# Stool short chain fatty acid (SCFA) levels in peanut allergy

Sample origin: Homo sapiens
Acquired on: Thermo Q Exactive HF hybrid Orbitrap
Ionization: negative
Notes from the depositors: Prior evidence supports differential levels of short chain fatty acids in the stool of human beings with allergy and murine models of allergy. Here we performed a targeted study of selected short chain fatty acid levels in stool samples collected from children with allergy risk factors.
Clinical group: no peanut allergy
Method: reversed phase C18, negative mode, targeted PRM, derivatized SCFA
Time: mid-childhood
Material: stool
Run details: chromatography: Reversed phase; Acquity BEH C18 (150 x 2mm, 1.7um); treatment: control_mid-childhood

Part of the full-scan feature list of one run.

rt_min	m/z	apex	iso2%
8.00	250.085	3.1e4	-
8.00	319.116	2.9e4	-
8.00	268.106	2.8e4	-
8.00	313.106	2.8e4	-
8.00	327.133	2.7e4	-
8.00	264.074	2.7e4	-
8.00	194.076	2.7e4	-
8.00	307.106	2.7e4	-
8.00	206.093	2.5e4	-
8.00	333.122	2.5e4	-
8.00	217.109	2.5e4	-
8.00	296.090	2.5e4	-
8.00	228.052	2.5e4	-
8.00	227.057	2.4e4	-
8.00	309.111	2.3e4	-
8.00	245.068	2.3e4	-
8.00	254.069	2.3e4	-
8.00	210.052	2.2e4	-
8.00	353.148	2.2e4	-
8.00	294.121	2.1e4	-
8.00	327.121	2.1e4	-
8.00	293.116	2.1e4	-
8.00	311.138	2.1e4	-
8.00	283.131	2.1e4	-
8.00	241.073	2.1e4	-
8.00	310.142	2.0e4	-
8.00	251.115	2.0e4	-
8.00	263.079	2.0e4	-
8.00	233.087	1.9e4	-
8.00	198.041	1.9e4	-
8.00	318.132	1.8e4	-
8.01	187.073	4.2e4	-
8.01	225.099	3.6e4	-
8.01	351.133	3.0e4	-
8.01	305.101	2.4e4	-
8.01	235.074	2.4e4	-
8.01	337.117	2.3e4	-
8.01	161.056	2.3e4	-
8.01	338.137	2.2e4	-
8.01	340.116	2.2e4	-
8.01	252.074	2.2e4	-
8.01	322.106	2.2e4	-
8.01	159.040	2.2e4	-
8.01	317.137	2.1e4	-
8.01	225.055	2.1e4	-
8.01	156.077	1.9e4	-
8.01	282.100	1.6e4	-
8.01	271.131	2.2e4	-
8.01	174.025	2.1e4	-
8.01	278.126	2.1e4	-
8.01	199.083	2.0e4	-
8.01	322.117	1.9e4	-
8.01	281.079	1.8e4	-
8.02	187.039	1.9e4	-
8.03	250.102	3.4e4	-
8.03	237.930	1.7e4	-
8.03	378.919	1.5e4	-
8.04	201.113	4.1e4	-
8.04	272.127	1.8e4	-
8.04	234.912	1.8e4	-
8.04	182.921	2.1e4	-
8.04	216.937	1.7e4	-
8.05	153.049	1.8e4	-
8.05	284.115	1.6e4	-
8.05	311.126	2.4e4	-
8.05	175.098	2.2e4	-
8.05	154.942	1.9e4	-
8.05	216.078	1.6e4	-
8.05	362.876	2.0e4	-
8.05	352.854	1.9e4	-
8.05	154.898	1.8e4	-
8.05	300.902	1.7e4	-
8.05	199.899	1.5e4	-
8.06	169.833	2.4e4	-
8.06	211.000	1.7e4	-
8.06	326.904	1.5e4	-
8.06	163.897	1.4e4	-
8.06	293.101	1.7e4	-
8.06	159.981	1.6e4	-
8.06	293.089	1.5e4	-
8.07	186.929	2.4e4	-
8.07	160.841	2.2e4	-
8.07	261.851	1.7e4	-
8.07	275.880	1.5e4	-
8.08	265.911	1.7e4	-
8.08	182.921	1.7e4	-
8.08	162.893	1.4e4	-
8.08	212.983	1.8e4	-
8.08	308.998	1.6e4	-
8.08	228.963	1.6e4	-
8.09	286.084	3.3e4	-
8.09	272.127	2.1e4	-
8.09	215.076	1.9e4	-
8.09	199.083	1.9e4	-
8.09	327.121	1.8e4	-
8.09	202.081	1.6e4	-
8.09	156.031	1.6e4	-
8.09	162.838	2.2e4	-
8.09	317.100	1.7e4	-
8.10	193.086	2.9e4	-
8.11	186.044	2.5e4	-
8.11	188.067	1.8e4	-
8.11	215.034	1.7e4	-
8.11	182.093	1.7e4	-
8.12	180.957	2.2e4	-
8.12	208.934	2.4e4	-
8.13	236.115	2.8e4	-
8.13	213.063	2.1e4	-
8.13	327.121	3.0e4	-
8.13	241.121	2.4e4	-
8.13	174.025	2.1e4	-
8.13	213.055	1.9e4	-
8.15	249.110	2.9e4	-
8.15	278.126	2.6e4	-
8.15	172.072	2.5e4	-
8.15	154.040	2.5e4	-
8.15	282.100	2.4e4	-
8.15	336.133	2.4e4	-
8.15	331.116	2.2e4	-
8.15	187.073	4.7e4	-
8.15	174.030	4.6e4	-
8.15	151.070	3.9e4	-
8.15	313.106	3.4e4	-
8.15	251.115	3.4e4	-
8.15	225.078	3.3e4	-
8.15	299.090	3.0e4	-
8.15	250.084	2.9e4	-
8.15	265.106	2.4e4	-
8.16	290.090	2.8e4	-
8.16	192.060	2.4e4	-
8.17	197.923	2.3e4	-
8.17	174.049	2.1e4	-
8.17	267.110	4.7e4	-
8.17	194.093	4.4e4	-
8.17	325.117	4.3e4	-
8.17	290.126	4.3e4	-
8.17	228.125	4.1e4	-
8.17	233.087	4.1e4	-
8.17	187.098	4.0e4	-
8.17	340.116	3.9e4	-
8.17	327.132	3.9e4	-
8.17	217.109	3.9e4	-
8.17	311.127	3.7e4	-
8.17	217.092	3.7e4	-
8.17	309.111	3.6e4	-
8.17	283.131	3.6e4	-
8.17	277.095	3.5e4	-
8.17	252.074	3.4e4	-
8.17	254.079	3.3e4	-
8.17	322.106	3.2e4	-
8.17	260.090	3.2e4	-
8.17	178.081	3.2e4	-
8.17	304.105	3.1e4	-
8.17	242.087	3.1e4	-
8.17	187.039	3.0e4	-
8.17	167.065	2.9e4	-
8.17	241.050	2.8e4	-
8.17	365.148	2.8e4	-
8.18	330.132	4.1e4	-
8.18	174.030	3.4e4	-
8.18	272.090	4.5e4	-
8.18	228.099	2.8e4	-
8.18	333.122	2.8e4	-
8.18	182.921	2.6e4	-
8.19	294.103	4.4e4	-
8.20	262.081	4.2e4	-
8.20	291.007	3.0e4	-
8.20	272.121	2.7e4	-
8.20	334.025	2.2e4	-
8.21	335.138	4.7e4	-
8.21	241.102	4.6e4	-
8.21	232.120	4.4e4	-
8.21	271.131	4.3e4	-
8.21	369.143	4.2e4	-
8.21	153.049	4.2e4	-
8.21	313.117	4.2e4	-
8.21	205.109	4.1e4	-
8.21	254.090	4.1e4	-
8.21	175.025	4.0e4	-
8.21	245.104	4.0e4	-
8.21	307.116	4.0e4	-
8.21	257.134	3.9e4	-
8.21	233.984	3.8e4	-
8.21	180.088	3.6e4	-
8.21	275.126	3.5e4	-
8.21	213.063	3.4e4	-
8.21	240.074	3.3e4	-
8.21	276.100	3.3e4	-
8.21	175.098	3.2e4	-
8.21	254.068	3.2e4	-
8.21	310.143	3.2e4	-
8.21	154.941	3.1e4	-
8.21	212.979	3.0e4	-
8.21	272.127	3.0e4	-
8.21	236.094	2.9e4	-
8.21	259.084	2.9e4	-
8.21	156.031	2.7e4	-
8.21	165.030	2.6e4	-
8.21	317.137	2.5e4	-
8.22	310.124	4.4e4	-
8.22	237.063	4.2e4	-
8.22	295.095	4.2e4	-
8.22	194.076	4.0e4	-
8.22	179.046	3.7e4	-
8.22	213.054	3.4e4	-
8.22	221.079	3.4e4	-
8.22	371.038	3.3e4	-
8.22	246.063	3.1e4	-
8.23	228.114	4.4e4	-
8.23	452.226	4.1e4	-
8.23	308.998	3.5e4	-
8.23	207.934	3.2e4	-
8.23	329.028	3.0e4	-
8.24	178.050	2.6e4	-
8.24	167.020	2.5e4	-
8.24	444.128	2.1e4	-
8.24	278.126	3.2e4	-
8.24	191.076	2.3e4	-
8.24	208.934	2.0e4	-
8.25	176.960	2.3e4	-
8.25	188.932	2.2e4	-
8.25	256.120	3.4e4	-
8.25	199.082	3.2e4	-
8.25	177.066	3.1e4	-
8.25	276.992	3.0e4	-
8.25	271.131	2.9e4	-
8.25	217.049	2.3e4	-
8.25	331.116	2.2e4	-
8.26	292.105	4.7e4	-
8.26	197.058	4.2e4	-
8.26	174.030	3.8e4	-
8.26	322.106	3.4e4	-
8.26	175.098	3.3e4	-
8.26	210.052	3.1e4	-
8.26	338.137	3.1e4	-
8.26	154.040	2.9e4	-
8.26	196.885	2.6e4	-
8.26	263.105	2.6e4	-
8.26	215.076	2.5e4	-
8.26	215.034	1.9e4	-
8.26	245.068	2.5e4	-
8.26	304.105	2.5e4	-
8.26	279.085	2.2e4	-
8.27	152.924	2.7e4	-
8.28	251.995	2.7e4	-
8.28	240.911	2.1e4	-
8.28	187.073	4.7e4	-
8.28	182.988	1.9e4	-
8.29	162.893	1.9e4	-
8.29	202.109	3.8e4	-
8.29	178.081	3.5e4	-
8.29	307.116	3.5e4	-
8.29	255.110	3.2e4	-
8.29	272.079	2.9e4	-
8.29	241.120	2.7e4	-
8.29	199.083	2.3e4	-
8.29	197.075	2.3e4	-
8.30	150.946	2.1e4	-
8.30	326.904	2.0e4	-
8.30	349.972	4.4e4	-
8.30	332.027	4.1e4	-
8.30	308.998	3.6e4	-
8.30	300.902	1.7e4	-
8.31	257.133	4.7e4	-
8.31	225.795	4.3e4	-
8.31	294.103	4.2e4	-
8.31	371.038	3.2e4	-
8.31	360.001	3.1e4	-
8.31	210.120	2.7e4	-
8.31	294.098	2.7e4	-
8.31	243.065	2.4e4	-
8.31	236.926	2.3e4	-
8.32	222.146	2.8e4	-
8.32	178.050	2.3e4	-
8.32	323.014	2.3e4	-
8.32	226.006	2.2e4	-
8.32	208.934	1.8e4	-
8.32	390.131	4.4e4	-
8.32	221.079	4.0e4	-
8.32	256.120	4.0e4	-
8.32	310.143	3.5e4	-
8.32	150.030	3.5e4	-
8.32	251.069	3.3e4	-
8.32	329.028	3.2e4	-
8.32	203.869	3.2e4	-
8.32	340.116	3.0e4	-
8.32	343.127	2.7e4	-
8.32	343.043	2.7e4	-
8.33	310.124	2.9e4	-
8.33	366.035	2.4e4	-
8.33	182.101	2.3e4	-
8.34	452.225	4.4e4	-
8.34	262.081	3.1e4	-
8.34	180.957	3.0e4	-
8.34	254.090	2.7e4	-
8.34	174.025	2.6e4	-
8.34	215.868	3.7e4	-
8.34	182.921	2.8e4	-
8.35	448.203	4.1e4	-
8.35	354.132	3.2e4	-
8.35	311.138	3.0e4	-
8.35	152.925	2.8e4	-
8.35	217.050	2.3e4	-
8.35	171.957	1.9e4	-
8.35	458.143	4.6e4	-
8.35	170.943	3.2e4	-
8.35	299.919	2.6e4	-
8.35	176.960	2.6e4	-
8.35	160.841	2.4e4	-
8.35	327.121	4.6e4	-
8.35	215.076	4.5e4	-
8.35	216.078	4.0e4	-
8.35	156.031	4.0e4	-
8.35	245.068	3.9e4	-
8.35	338.137	3.9e4	-
8.35	154.025	3.8e4	-
8.35	282.100	3.7e4	-
8.35	290.101	3.6e4	-
8.35	365.148	3.6e4	-
8.35	322.106	3.6e4	-
8.35	191.076	3.6e4	-
8.35	326.101	3.5e4	-
8.35	170.035	3.5e4	-
8.35	266.080	3.4e4	-
8.35	290.126	3.2e4	-
8.35	333.122	3.2e4	-
8.35	159.056	3.2e4	-
8.35	264.074	3.2e4	-
8.35	252.074	3.1e4	-
8.35	199.082	3.0e4	-
8.35	291.007	2.9e4	-
8.35	175.051	2.5e4	-
8.36	322.117	2.7e4	-
8.36	174.886	2.7e4	-
8.36	187.006	2.5e4	-
8.36	198.936	2.2e4	-
8.37	213.055	3.1e4	-
8.37	187.039	2.5e4	-
8.37	226.171	2.2e4	-
8.38	249.110	4.1e4	-
8.38	283.131	3.8e4	-
8.38	174.049	3.0e4	-
8.38	163.025	2.7e4	-
8.38	294.953	2.6e4	-
8.38	186.043	2.4e4	-
8.38	293.116	3.3e4	-
8.38	322.160	3.1e4	-
8.38	304.914	2.9e4	-
8.38	151.025	2.7e4	-
8.38	260.090	2.6e4	-
8.38	233.087	2.2e4	-
8.38	276.992	2.0e4	-
8.40	293.101	2.6e4	-
8.40	259.084	2.6e4	-
8.40	208.934	2.1e4	-
8.41	240.911	1.7e4	-
8.42	167.020	2.0e4	-
8.42	276.100	3.2e4	-
8.42	163.025	2.9e4	-
8.42	310.142	2.3e4	-
8.42	185.058	2.2e4	-
8.42	236.094	2.1e4	-
8.42	277.095	2.0e4	-
8.42	228.160	2.2e4	-
8.43	216.078	2.1e4	-
8.43	215.077	1.9e4	-
8.43	225.168	1.8e4	-
8.44	235.944	1.8e4	-
8.45	191.946	2.1e4	-
8.45	179.936	1.9e4	-
8.45	251.069	1.7e4	-
8.45	276.992	1.7e4	-
8.46	260.916	3.8e4	-
8.46	371.901	2.8e4	-
8.46	197.923	2.4e4	-
8.46	187.073	4.5e4	-
8.46	240.911	2.3e4	-
8.46	365.884	2.0e4	-
8.46	174.886	2.1e4	-
8.48	174.030	3.4e4	-
8.48	226.918	2.9e4	-
8.48	291.007	2.8e4	-
8.49	304.117	3.3e4	-
8.49	180.052	3.2e4	-
8.49	255.110	2.8e4	-
8.49	346.127	2.7e4	-
8.49	213.063	2.6e4	-
8.49	327.121	3.3e4	-
8.49	336.122	3.2e4	-
8.49	317.137	3.0e4	-
8.49	266.079	3.0e4	-
8.49	216.078	3.0e4	-
8.49	293.101	2.9e4	-
8.49	174.050	2.9e4	-
8.49	254.090	2.9e4	-
8.49	175.051	2.8e4	-
8.49	172.072	2.7e4	-
8.49	291.111	2.7e4	-
8.49	167.036	2.7e4	-
8.49	241.073	2.7e4	-
